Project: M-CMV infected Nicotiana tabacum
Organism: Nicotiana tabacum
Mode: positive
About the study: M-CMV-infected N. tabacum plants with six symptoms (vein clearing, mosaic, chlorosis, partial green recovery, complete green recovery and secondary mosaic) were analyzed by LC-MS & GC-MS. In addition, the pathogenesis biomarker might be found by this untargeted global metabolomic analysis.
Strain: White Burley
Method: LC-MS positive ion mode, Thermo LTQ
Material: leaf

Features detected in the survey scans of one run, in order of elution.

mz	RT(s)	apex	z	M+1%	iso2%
649.9	32	1.6e4	-	-	-
396.4	32	1.5e4	-	-	-
637.6	32	1.5e4	-	-	-
183.0	32	7.6e4	-	-	-
263.8	32	5.2e4	-	-	-
190.0	32	3.7e4	-	-	-
268.1	32	3.6e4	-	-	-
617.8	32	3.3e4	-	-	-
605.4	32	3.3e4	1	63	-
430.1	32	3.2e4	-	-	-
551.2	32	3.0e4	-	-	-
174.1	32	2.9e4	-	-	-
874.2	32	2.9e4	-	-	-
691.2	32	2.8e4	-	-	-
377.2	32	2.8e4	-	-	-
454.0	32	2.3e4	-	-	-
447.8	32	2.3e4	-	-	-
414.5	32	2.1e4	-	-	-
604.2	32	2.1e4	-	-	-
411.9	32	2.1e4	-	-	-
754.1	32	2.1e4	-	-	-
748.4	32	2.0e4	-	-	-
683.7	32	1.9e4	-	-	-
478.7	32	1.8e4	-	-	-
811.2	32	1.7e4	-	-	-
424.0	32	1.6e4	-	-	-
425.0	32	1.4e4	-	-	-
563.9	32	1.4e4	-	-	-
198.3	33	6.8e4	-	-	-
347.8	33	4.7e4	-	-	-
346.7	33	4.6e4	-	-	-
489.3	33	4.2e4	-	-	-
525.1	33	4.1e4	1	47	-
459.8	33	3.7e4	-	-	-
539.6	33	3.5e4	-	-	-
439.5	33	3.3e4	-	-	-
260.9	33	3.3e4	-	-	-
304.6	33	3.3e4	-	-	-
392.2	33	3.0e4	-	-	-
558.0	33	3.0e4	-	-	-
760.8	33	2.8e4	1	65	-
727.3	33	2.8e4	-	-	-
651.4	33	2.8e4	-	-	-
961.0	33	2.4e4	1	71	-
625.0	33	2.4e4	-	-	-
254.2	33	2.2e4	-	-	-
590.8	33	2.1e4	-	-	-
409.9	33	2.1e4	-	-	-
332.4	33	2.0e4	-	-	-
588.2	33	2.0e4	-	-	-
790.3	33	1.9e4	-	-	-
458.0	33	1.9e4	-	-	-
434.1	33	1.8e4	1	41	-
860.2	33	1.8e4	-	-	-
689.8	33	1.8e4	-	-	-
375.0	33	1.8e4	-	-	-
929.0	33	1.7e4	-	-	-
400.3	33	1.7e4	-	-	-
889.6	33	1.7e4	-	-	-
899.6	33	1.6e4	-	-	-
319.0	33	1.5e4	-	-	-
264.7	33	7.5e4	-	-	-
178.1	33	7.3e4	-	-	-
278.2	33	4.5e4	-	-	-
488.7	33	4.2e4	-	-	-
238.9	33	4.0e4	-	-	-
206.0	33	3.8e4	-	-	-
418.7	33	3.6e4	-	-	-
689.2	33	3.4e4	-	-	-
597.3	33	3.2e4	-	-	-
705.0	33	3.2e4	-	-	-
433.0	33	3.1e4	-	-	-
552.9	33	2.9e4	-	-	-
423.1	33	2.8e4	-	-	-
377.7	33	2.8e4	-	-	-
966.2	33	2.6e4	-	-	-
691.7	33	2.5e4	-	-	-
432.1	33	2.5e4	-	-	-
537.2	33	2.2e4	-	-	-
639.2	33	2.2e4	-	-	-
390.5	33	2.2e4	-	-	-
519.1	33	2.2e4	-	-	-
738.9	33	2.2e4	-	-	-
545.1	33	2.0e4	-	-	-
523.5	33	1.8e4	-	-	-
610.3	33	1.8e4	-	-	-
902.3	33	1.8e4	-	-	-
541.5	33	1.7e4	-	-	-
582.3	33	1.7e4	-	-	-
561.6	33	1.6e4	-	-	-
882.8	33	1.6e4	-	-	-
461.7	33	1.4e4	-	-	-
253.3	33	1.4e4	-	-	-
668.7	33	1.4e4	-	-	-
475.3	33	6.6e4	1	38	-
446.1	33	4.6e4	-	-	-
574.4	33	4.2e4	-	-	-
596.1	33	4.1e4	-	-	-
204.1	33	3.9e4	-	-	-
530.9	33	3.9e4	-	-	-
